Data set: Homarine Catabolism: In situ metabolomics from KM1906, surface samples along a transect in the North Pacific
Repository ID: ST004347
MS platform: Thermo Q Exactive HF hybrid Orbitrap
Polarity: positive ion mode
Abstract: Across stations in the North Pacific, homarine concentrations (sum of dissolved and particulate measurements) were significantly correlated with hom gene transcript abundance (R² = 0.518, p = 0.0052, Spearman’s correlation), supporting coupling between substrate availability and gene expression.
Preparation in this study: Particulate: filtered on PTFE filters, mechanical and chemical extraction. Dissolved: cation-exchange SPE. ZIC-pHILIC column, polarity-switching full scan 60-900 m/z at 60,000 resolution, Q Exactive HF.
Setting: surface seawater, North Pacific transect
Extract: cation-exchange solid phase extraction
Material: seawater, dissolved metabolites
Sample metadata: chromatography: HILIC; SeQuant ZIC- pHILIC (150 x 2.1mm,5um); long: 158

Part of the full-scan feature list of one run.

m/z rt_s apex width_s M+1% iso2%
138.066 497 3.2e4 29 - -
198.113 497 1.8e4 6 - -
357.099 497 1.8e4 23 - -
340.349 497 1.7e4 22 - -
136.076 498 2.4e4 31 - -
115.087 498 1.7e4 7 - -
107.061 499 2.3e4 37 - -
116.053 499 2.1e4 20 - -
151.097 499 2.1e4 6 - -
185.092 500 5.5e4 20 - -
274.910 500 2.3e4 34 - -
222.113 501 1.2e5 19 - -
111.056 501 7.9e4 22 - -
234.918 501 6.6e4 43 - -
107.050 501 4.9e4 26 - -
166.975 501 2.7e4 56 - -
252.025 501 2.2e4 39 - -
422.870 501 1.9e4 38 - -
225.135 501 1.9e4 12 - -
122.072 501 1.8e4 15 - -
112.051 502 7.0e4 7 - -
170.118 502 3.9e4 26 - -
183.096 502 3.6e4 14 - -
86.036 502 2.6e4 17 - -
196.081 502 2.5e4 50 - -
117.103 502 2.4e4 38 - -
319.055 502 2.0e4 42 - -
243.154 502 1.9e4 14 - -
170.154 502 1.7e4 15 - -
212.033 503 5.8e4 50 - -
176.039 503 3.6e4 8 - -
178.039 504 5.8e4 17 - -
175.108 504 5.7e4 25 - -
202.922 504 4.5e4 37 - -
174.113 504 4.4e4 19 - -
258.118 504 4.2e4 19 - -
322.910 504 3.7e4 23 - -
331.083 504 2.7e4 13 - -
125.038 504 2.4e4 46 - -
294.973 504 1.9e4 26 - -
144.066 504 1.7e4 6 - -
193.010 505 9.2e4 20 - -
218.063 505 8.2e4 18 - -
156.052 505 6.4e4 19 - -
174.039 505 5.0e4 20 - -
198.185 505 2.2e4 91 - -
164.982 505 1.7e4 15 - -
162.985 506 3.4e4 105 - -
216.107 506 2.7e4 20 - -
224.071 506 2.1e4 25 - -
147.081 506 1.8e4 20 - -
425.267 506 1.7e4 40 - -
199.018 507 6.4e4 17 - -
138.028 507 6.2e4 19 - -
332.186 507 2.4e4 17 - -
181.122 507 2.4e4 50 - -
167.107 507 2.1e4 102 - -
185.076 507 2.1e4 17 - -
80.948 507 2.1e4 43 - -
228.143 508 3.3e4 17 - -
536.166 508 2.6e4 47 - -
117.066 508 2.5e4 35 - -
221.000 508 2.4e4 18 - -
113.033 508 2.4e4 26 - -
142.004 508 1.9e4 39 - -
203.103 508 1.8e4 10 - -
552.872 508 1.7e4 8 - -
212.165 509 1.8e4 5 - -
416.847 509 1.8e4 36 - -
154.086 509 1.8e4 9 - -
395.920 509 1.8e4 15 - -
191.053 509 5.5e4 19 - -
168.066 509 4.7e4 22 - -
144.063 509 3.6e4 21 - -
360.181 509 2.1e4 14 - -
185.165 509 2.0e4 15 - -
151.112 509 1.8e4 34 - -
140.021 509 1.7e4 15 - -
168.158 510 1.9e4 52 - -
163.110 510 1.8e4 7 - -
155.107 510 1.7e4 12 - -
276.128 511 3.4e4 12 - -
89.080 511 2.9e4 58 - -
237.146 511 2.1e4 9 - -
187.126 511 2.1e4 8 - -
188.128 511 2.0e4 14 - -
166.065 512 2.1e4 11 - -
202.108 512 1.9e4 8 - -
289.249 512 1.8e4 18 - -
198.128 512 1.7e4 5 - -
105.068 512 1.7e4 33 - -
337.983 513 5.1e4 20 - -
164.092 513 3.0e4 26 - -
251.223 513 2.6e4 23 - -
227.627 513 2.5e4 28 - -
340.348 513 1.9e4 13 - -
193.134 513 1.7e4 18 - -
122.032 514 7.8e4 18 - -
216.095 514 3.6e4 24 - -
104.107 515 4.6e4 38 - -
189.123 515 2.4e4 29 - -
153.091 515 2.0e4 38 - -
251.103 515 2.0e4 6 - -
128.144 515 1.8e4 15 - -
439.891 515 1.8e4 16 - -
188.032 515 1.7e4 19 - -
183.161 516 3.3e4 63 - -
241.960 516 2.3e4 21 - -
151.097 516 2.2e4 31 - -
132.066 516 2.0e4 13 - -
342.107 516 1.8e4 35 - -
189.066 516 1.8e4 13 - -
186.149 516 1.7e4 7 - -
165.924 517 4.3e4 21 - -
142.869 517 2.1e4 20 - -
166.061 518 3.6e4 13 - -
149.971 518 3.2e4 21 - -
179.085 518 2.4e4 12 - -
237.146 518 2.1e4 10 - -
680.481 518 1.8e4 34 - -
97.065 518 1.8e4 8 - -
173.092 519 3.9e4 16 - -
147.973 519 3.6e4 19 - -
167.054 519 2.7e4 19 - -
258.132 519 2.5e4 13 - -
243.207 519 1.9e4 23 - -
456.884 519 1.8e4 10 - -
147.048 520 6.0e4 18 - -
167.922 520 4.4e4 19 - -
129.102 520 3.2e4 26 - -
243.958 520 2.5e4 18 - -
294.076 520 2.5e4 15 - -
91.051 520 2.3e4 25 - -
154.086 520 2.1e4 7 - -
196.072 520 1.9e4 14 - -
130.134 520 1.7e4 5 - -
142.004 520 1.7e4 6 - -
161.100 520 6.2e4 17 - -
552.872 520 2.2e4 18 - -
207.049 521 4.0e4 19 - -
140.871 521 2.0e4 20 - -
129.066 521 1.7e4 18 - -
116.053 522 2.2e4 35 - -
187.126 522 1.9e4 32 - -
357.099 522 1.8e4 17 - -
89.060 522 1.7e4 35 - -
225.087 523 2.4e4 23 - -
114.055 523 2.2e4 18 - -
185.067 524 1.2e5 19 - -
140.054 524 5.5e4 18 - -
335.986 524 4.2e4 16 - -
229.031 524 3.0e4 15 - -
204.030 524 2.2e4 11 - -
93.045 525 3.2e4 40 - -
222.134 525 2.8e4 35 - -
140.082 525 2.2e4 49 - -
244.264 525 1.9e4 15 - -
174.994 525 1.8e4 19 - -
164.890 525 1.8e4 11 - -
182.048 526 6.7e4 18 - -
141.038 526 2.9e4 18 - -
332.186 526 1.7e4 8 - -
265.118 526 1.7e4 7 - -
166.050 527 8.3e4 19 - -
366.373 527 1.9e4 24 - -
178.107 529 7.3e4 26 - -
84.081 529 4.3e4 22 - -
200.071 530 7.5e4 15 - -
340.349 530 2.6e4 41 - -
343.154 530 2.1e4 34 - -
162.050 531 2.3e4 20 - -
198.124 531 2.3e4 23 - -
210.093 531 2.0e4 9 - -
266.101 531 1.9e4 10 - -
198.149 531 1.9e4 54 - -
229.082 532 4.1e4 14 - -
79.125 532 2.7e4 12 - -
125.130 533 8.1e4 18 - -
170.100 533 6.4e4 14 - -
127.140 533 5.6e4 16 - -
224.128 534 5.7e4 20 - -
176.139 535 4.9e4 4 - -
124.100 535 2.5e4 11 - -
235.042 535 1.9e4 20 - -
275.104 535 1.9e4 23 - -
213.060 537 4.9e4 18 - -
255.021 537 3.1e4 19 - -
156.079 537 2.3e4 13 - -
120.066 537 2.1e4 23 - -
107.090 538 2.4e4 18 - -
101.060 538 2.2e4 97 - -
157.086 538 2.0e4 13 - -
110.084 538 1.7e4 13 - -
222.113 538 2.0e4 17 - -
154.059 538 1.9e4 15 - -
278.995 538 1.7e4 8 - -
222.950 540 2.0e4 11 - -
147.081 540 1.7e4 25 - -
164.981 541 2.0e4 24 - -
98.061 541 1.7e4 30 - -
